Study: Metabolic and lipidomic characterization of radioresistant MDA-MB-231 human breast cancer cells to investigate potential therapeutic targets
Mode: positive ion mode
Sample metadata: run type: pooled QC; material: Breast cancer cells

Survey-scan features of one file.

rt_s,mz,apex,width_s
78,1070.5,1.4e4,4
78,622.8,1.3e4,3
78,537.4,1.2e4,3
78,824.7,1.2e4,1
78,1008.0,1.2e4,2
78,943.6,1.2e4,1
78,671.7,1.2e4,2
78,536.2,1.2e4,1
78,1015.7,1.1e4,3
78,797.1,2.1e4,1
78,817.4,2.1e4,1
78,783.6,2.1e4,10
78,1008.8,1.9e4,3
78,984.9,1.8e4,1
78,642.9,1.8e4,2
78,772.6,1.6e4,4
78,792.5,1.5e4,5
78,480.6,1.5e4,4
78,624.6,1.5e4,3
78,616.9,1.4e4,3
78,794.6,1.4e4,3
78,748.4,1.4e4,7
78,1032.6,1.4e4,4
78,1039.3,1.4e4,2
78,707.5,1.3e4,3
78,604.9,1.2e4,1
78,641.8,1.1e4,3
78,778.4,1.1e4,2
78,643.2,1.1e4,1
78,807.6,1.1e4,1
78,735.6,1.1e4,2
78,814.0,1.1e4,2
78,690.4,1.1e4,2
78,575.9,1.5e4,1
78,745.3,1.4e4,1
78,624.3,1.3e4,2
78,1068.7,1.3e4,2
78,822.0,1.2e4,3
78,615.0,1.9e4,3
78,746.8,1.8e4,1
78,1037.0,1.4e4,1
78,1033.0,1.3e4,1
78,623.6,1.2e4,2
78,632.7,1.2e4,4
78,1014.7,1.1e4,1
78,759.9,2.3e4,1
78,611.7,1.7e4,5
78,773.4,1.4e4,9
78,822.6,1.4e4,3
78,610.2,2.4e4,4
78,836.6,1.5e4,2
78,564.4,1.3e4,4
78,1029.3,1.3e4,0
78,841.3,1.2e4,6
78,1009.9,2.4e4,6
78,593.7,1.8e4,5
78,614.8,1.5e4,2
78,809.8,1.4e4,1
78,523.0,1.4e4,5
78,1056.2,1.3e4,6
78,1040.3,1.2e4,6
78,533.1,1.1e4,5
78,625.0,2.4e4,4
78,817.3,2.0e4,2
78,774.0,1.3e4,5
78,811.5,1.3e4,7
78,677.0,1.3e4,7
79,762.4,2.4e4,5
79,531.8,1.5e4,2
79,600.4,1.3e4,2
79,590.9,1.2e4,1
79,827.3,1.2e4,1
79,838.0,1.1e4,1
79,611.7,1.9e4,2
79,822.7,1.8e4,4
79,685.1,1.5e4,6
79,599.7,1.3e4,1
79,676.4,1.2e4,1
79,1088.1,1.1e4,3
79,762.6,1.8e4,1
79,782.8,1.9e4,2
79,797.5,1.8e4,3
79,843.3,1.3e4,5
79,780.4,1.2e4,3
79,1054.9,1.1e4,4
79,615.0,1.7e4,4
79,747.6,1.6e4,3
79,624.4,1.5e4,10
79,677.4,1.4e4,2
79,772.8,1.6e4,2
79,612.5,1.4e4,1
79,813.9,1.4e4,1
79,735.3,1.3e4,4
79,819.7,2.4e4,2
79,799.6,1.9e4,2
79,734.9,1.3e4,2
79,840.2,1.3e4,4
79,795.6,1.3e4,5
79,750.2,1.3e4,3
79,576.8,2.1e4,3
79,532.1,2.0e4,2
79,704.5,1.7e4,4
79,575.7,1.6e4,6
79,766.3,1.2e4,5
79,627.8,1.2e4,1
80,562.7,1.9e4,1
80,1039.4,1.4e4,4
80,607.3,1.2e4,2
80,580.0,1.8e4,3
80,686.3,1.3e4,4
80,747.0,1.2e4,1
80,594.0,2.0e4,2
80,747.4,1.5e4,3
80,1027.4,1.2e4,1
80,593.1,2.4e4,4
80,774.5,1.7e4,2
80,833.0,1.6e4,3
80,825.6,1.3e4,2
80,707.6,1.3e4,3
80,763.1,1.3e4,4
80,894.4,1.3e4,1
80,750.5,1.2e4,3
80,813.5,1.1e4,4
80,585.1,2.3e4,8
80,638.5,1.2e4,2
80,791.4,1.4e4,5
80,792.7,1.3e4,3
80,631.1,1.2e4,3
80,1042.2,1.3e4,9
80,600.9,1.3e4,3
80,805.7,1.1e4,1
80,706.6,1.8e4,1
80,809.1,1.6e4,5
80,896.6,1.6e4,6
80,1037.7,1.4e4,3
80,586.1,1.4e4,4
80,598.5,1.3e4,1
80,783.8,1.3e4,2
80,1034.0,1.2e4,2
80,793.2,1.1e4,3
80,838.5,1.6e4,1
80,798.9,1.4e4,1
80,811.0,1.3e4,3
80,780.5,1.2e4,6
80,1059.9,1.1e4,1
81,733.1,1.6e4,1
81,640.5,1.6e4,13
81,614.2,1.3e4,1
81,734.1,1.8e4,2
81,808.3,1.8e4,4
81,1014.9,1.2e4,3
81,1054.5,1.1e4,2
81,744.5,1.9e4,7
81,718.5,1.5e4,1
81,1038.2,1.5e4,5
81,847.0,1.3e4,1
81,624.0,1.3e4,5
81,705.4,1.2e4,5
81,1037.8,1.2e4,1
81,985.9,1.1e4,1
81,794.4,1.7e4,13
81,719.8,1.5e4,5
81,824.0,1.3e4,1
81,1034.8,1.3e4,3
81,597.4,1.1e4,1
81,632.6,1.1e4,1
81,1026.3,1.1e4,4
81,703.4,1.9e4,6
81,531.8,1.4e4,1
81,586.2,1.3e4,8
81,718.1,1.3e4,3
81,600.6,1.3e4,9
81,593.6,1.9e4,7
81,718.5,1.8e4,5
81,606.9,1.5e4,5
81,745.4,1.4e4,2
81,894.7,1.4e4,9
81,837.5,1.2e4,2
81,613.1,2.0e4,9
81,671.7,1.8e4,2
81,1168.3,1.6e4,5
81,680.1,1.5e4,9
81,627.5,1.2e4,1
81,1088.4,1.2e4,3
81,791.7,1.2e4,2
81,943.6,1.2e4,1
81,893.5,1.1e4,1
81,631.1,1.6e4,3
81,1036.7,1.6e4,3
81,591.1,1.4e4,3
81,747.5,1.3e4,3
82,806.4,1.7e4,9
82,824.6,1.4e4,2
82,766.2,1.3e4,4
82,1044.0,1.2e4,10
82,827.3,1.1e4,3
82,721.2,2.2e4,5
82,769.5,1.5e4,4
82,731.8,1.4e4,3
82,1008.6,1.3e4,3
